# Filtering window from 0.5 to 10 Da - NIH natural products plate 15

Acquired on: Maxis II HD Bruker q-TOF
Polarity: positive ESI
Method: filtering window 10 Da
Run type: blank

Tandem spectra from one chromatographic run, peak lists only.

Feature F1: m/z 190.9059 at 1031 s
# m/z	intensidad
116.951	100
117.958	52
118.949	43
118.963	47
119.959	21
128.962	20
134.965	40
135.044	30
135.975	18
141.983	20
143.958	25
144.961	32
145.956	79
146.958	27
147.967	18
150.954	21
154.961	18
163.968	66
186.187	24
187.101	24
189.104	22
190.904	41

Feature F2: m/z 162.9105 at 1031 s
# m/z	intensidad
90.977	17
102.090	11
114.092	8
114.954	17
115.964	9
116.072	10
116.955	11
116.972	21
117.958	5
124.087	16
126.973	10
133.979	9
135.978	8
143.969	9
148.958	12
149.065	6
158.075	7
158.156	100
159.157	16
159.967	4
160.981	4
161.104	5

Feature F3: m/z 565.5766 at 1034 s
# m/z	intensidad
190.899	2
281.294	42
282.280	100
283.283	25
299.305	81
300.307	18
309.326	36
310.311	85
311.314	21
327.336	78
328.339	22
329.347	2

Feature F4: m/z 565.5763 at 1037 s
# m/z	intensidad
281.295	44
282.280	100
283.283	20
284.285	3
299.305	79
300.309	17
309.326	37
310.311	91
311.314	21
327.337	73
328.340	17

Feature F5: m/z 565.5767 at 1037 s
# m/z	intensidad
281.295	46
282.280	100
283.283	21
299.305	82
300.308	19
309.327	40
310.312	90
311.315	22
327.337	81
328.340	17
329.344	2
547.555	3

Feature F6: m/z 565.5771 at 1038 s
# m/z	intensidad
281.295	43
282.280	100
283.282	17
299.305	86
300.308	16
309.326	42
310.311	96
311.313	19
312.314	2
327.337	83
328.339	16
329.344	2
547.558	2

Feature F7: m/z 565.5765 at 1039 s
# m/z	intensidad
281.295	42
282.279	100
283.283	20
284.286	2
299.305	83
300.309	18
309.326	39
310.311	90
311.314	21
327.336	72
328.340	17
547.554	2

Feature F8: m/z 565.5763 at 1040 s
# m/z	intensidad
281.295	40
282.280	100
283.283	22
284.285	2
299.306	80
300.309	15
309.326	41
310.311	91
311.314	20
312.316	3
327.337	81
328.341	18
329.342	2
547.555	2

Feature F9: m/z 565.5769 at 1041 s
# m/z	intensidad
281.295	43
282.280	100
283.282	22
284.284	3
299.305	86
300.308	21
309.326	44
310.311	99
311.314	20
327.336	81
328.340	18
329.347	2
547.559	3

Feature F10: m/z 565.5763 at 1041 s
# m/z	intensidad
281.295	41
282.280	100
283.283	20
284.285	3
299.306	80
300.309	17
309.326	39
310.311	89
311.313	18
312.317	3
327.337	75
328.340	19
329.342	2
547.556	3

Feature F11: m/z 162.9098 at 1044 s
# m/z	intensidad
90.978	25
114.959	19
115.965	15
116.969	16
117.965	12
124.087	19
125.076	9
125.090	9
132.965	9
135.086	5
135.969	6
139.988	8
143.960	9
148.963	24
149.076	8
158.154	100
159.095	6
159.158	12
160.092	6
160.165	6
161.114	6
162.909	23

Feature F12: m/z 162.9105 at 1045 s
# m/z	intensidad
90.975	24
98.962	4
102.091	10
102.956	4
112.955	5
114.957	5
115.961	10
116.971	13
117.961	14
124.087	19
125.085	9
128.960	6
134.961	5
143.956	4
145.954	5
146.971	5
148.966	8
158.155	100
158.968	4
159.158	13
160.081	4
160.914	4

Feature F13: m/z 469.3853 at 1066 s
# m/z	intensidad
80.953	6
82.988	5
104.971	18
113.135	5
115.963	8
132.988	6
137.010	9
156.987	12
162.017	5
162.908	7
163.001	10
184.889	10
190.902	31
205.109	5
223.117	6
239.145	5
287.172	100
287.217	8
288.178	12
302.030	5
302.986	5
387.975	5

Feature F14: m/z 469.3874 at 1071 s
# m/z	intensidad
80.948	4
104.971	8
107.966	4
137.009	7
162.904	5
162.999	12
190.902	13
230.992	10
249.916	4
257.101	4
284.817	11
287.173	100
288.179	8
307.189	4
307.214	5
363.172	5
391.314	4
405.943	4
425.969	5
426.021	6
466.538	5
467.362	6

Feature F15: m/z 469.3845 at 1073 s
# m/z	intensidad
90.978	4
104.971	5
111.116	2
132.990	2
158.996	2
162.994	7
184.891	2
190.904	2
223.119	3
230.989	2
284.814	2
287.177	23
288.177	2
304.162	2
318.790	2
381.796	2
417.796	2
465.210	2
466.534	2
467.209	2
467.355	4
469.378	100

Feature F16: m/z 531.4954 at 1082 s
# m/z	intensidad
122.962	10
156.985	8
158.964	7
190.903	100
191.907	18
192.900	5
226.951	7
281.293	6
282.277	30
299.303	8
305.170	7
363.781	5
365.132	5
381.806	11
453.790	5
471.795	11
487.369	19
488.373	6
489.801	9
526.390	6
529.369	16
529.479	5

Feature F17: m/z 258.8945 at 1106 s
# m/z	intensidad
90.977	100
132.988	10
143.959	14
156.991	10
161.968	13
176.001	24
190.902	16
194.011	54
196.006	24
198.953	10
219.990	43
222.983	12
233.897	13
233.995	13
238.001	60
239.997	28
243.885	13
254.983	12
255.126	11
256.125	11
256.261	10
257.136	83

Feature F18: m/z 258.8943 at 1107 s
# m/z	intensidad
90.977	100
115.965	9
120.987	10
143.963	11
152.006	11
161.970	15
175.998	17
189.016	8
194.010	41
196.004	11
198.954	9
202.983	8
219.989	31
221.988	13
233.900	10
233.996	8
238.003	43
239.994	19
251.912	8
255.122	12
256.266	8
257.133	49

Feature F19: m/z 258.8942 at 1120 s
# m/z	intensidad
90.977	100
143.959	14
153.997	7
175.999	16
184.981	7
189.011	6
189.052	8
194.012	27
196.007	24
198.959	6
213.019	6
215.890	7
215.983	13
219.989	16
221.989	8
222.976	8
238.001	39
239.995	11
254.974	6
256.264	12
257.106	11
257.134	22

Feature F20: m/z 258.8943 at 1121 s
# m/z	intensidad
90.977	100
107.964	7
120.988	8
143.961	11
176.000	20
177.994	8
184.981	7
190.905	9
190.970	8
194.010	25
196.011	10
198.955	8
215.981	10
219.989	10
233.895	9
233.994	7
238.001	33
239.003	7
239.995	11
255.123	7
256.298	7
257.132	43

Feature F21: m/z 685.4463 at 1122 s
# m/z	intensidad
90.977	18
156.987	25
162.998	14
204.989	13
551.332	16
552.331	13
553.428	14
607.388	46
608.393	36
609.402	13
619.522	13
663.451	100
664.454	77
665.476	21

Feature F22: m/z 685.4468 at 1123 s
# m/z	intensidad
156.987	1
162.998	1
226.948	1
495.275	1
551.315	1
607.393	1
608.389	1
663.452	3
664.454	3
685.437	100

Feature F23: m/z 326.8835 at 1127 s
# m/z	intensidad
90.977	100
118.970	6
148.962	6
156.987	15
158.964	35
162.999	17
189.022	5
233.898	17
243.885	44
244.884	9
245.881	22
251.913	5
259.897	6
261.896	75
262.896	16
263.892	35
264.889	6
265.890	6
279.904	15
281.901	5
284.911	6
323.153	11

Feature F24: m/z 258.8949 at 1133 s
# m/z	intensidad
90.976	100
120.986	14
143.960	12
152.003	12
156.979	11
176.000	31
180.950	11
184.973	9
186.995	9
190.903	9
190.971	8
194.011	47
196.002	12
215.980	14
219.993	19
221.979	12
238.001	37
239.008	12
239.992	9
255.122	12
256.262	9
257.135	55

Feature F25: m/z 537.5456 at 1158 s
# m/z	intensidad
162.999	2
281.295	40
282.280	100
283.283	19
299.305	77
300.307	18

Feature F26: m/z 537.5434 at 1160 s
# m/z	intensidad
162.998	3
281.296	42
282.279	100
283.283	18
299.306	71
300.309	20

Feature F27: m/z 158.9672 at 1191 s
# m/z	intensidad
90.976	100
114.957	8
115.964	19
116.951	4
116.970	10
117.981	5
118.968	7
128.966	5
133.972	9
135.982	17
140.954	4
143.961	9
148.962	13
150.955	12
154.128	5
154.150	8
155.160	6
155.973	4
156.989	8
157.080	6
157.098	5
157.132	5

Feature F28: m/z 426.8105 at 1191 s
# m/z	intensidad
90.976	87
148.930	2
158.962	92
159.965	3
160.969	2
184.886	6
218.917	3
221.918	7
226.948	100
227.956	3
242.843	4
243.838	2
244.843	4
252.875	4
289.902	11
290.904	2
408.837	2

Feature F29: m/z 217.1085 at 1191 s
# m/z	intensidad
80.946	28
82.945	14
90.976	32
133.927	8
135.929	6
153.934	7
180.969	5
181.927	8
198.972	12
203.911	18
212.116	49
212.161	12
213.111	56
213.136	39
214.112	13
214.135	12
214.179	6
214.197	6
214.251	100
215.126	15
215.144	17
215.254	15

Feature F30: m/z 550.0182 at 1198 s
# m/z	intensidad
95.010	5
113.964	11
115.959	88
116.960	3
133.971	39
134.972	3
151.982	4
464.727	6
470.988	5
508.981	19
509.486	5
509.983	4
517.987	5
525.999	7
526.494	3
526.993	100
527.495	31
527.995	12
528.997	3
537.998	4
538.502	24
539.005	7

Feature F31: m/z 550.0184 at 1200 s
# m/z	intensidad
113.964	9
115.960	76
116.963	5
117.959	2
131.973	4
133.971	33
151.980	5
464.724	6
470.987	2
482.731	3
508.983	15
509.480	4
509.982	3
517.989	4
525.993	6
526.497	2
526.994	100
527.494	23
527.996	8
538.501	19
539.004	6
539.500	3

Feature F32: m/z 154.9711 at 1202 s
# m/z	intensidad
72.938	22
84.960	12
90.948	14
97.968	33
106.993	8
112.955	10
113.964	83
115.979	12
116.975	11
117.935	13
118.942	13
125.964	18
128.952	33
130.967	12
131.974	29
135.946	14
140.952	19
141.959	100
142.966	11
146.961	8
148.976	11
150.955	11
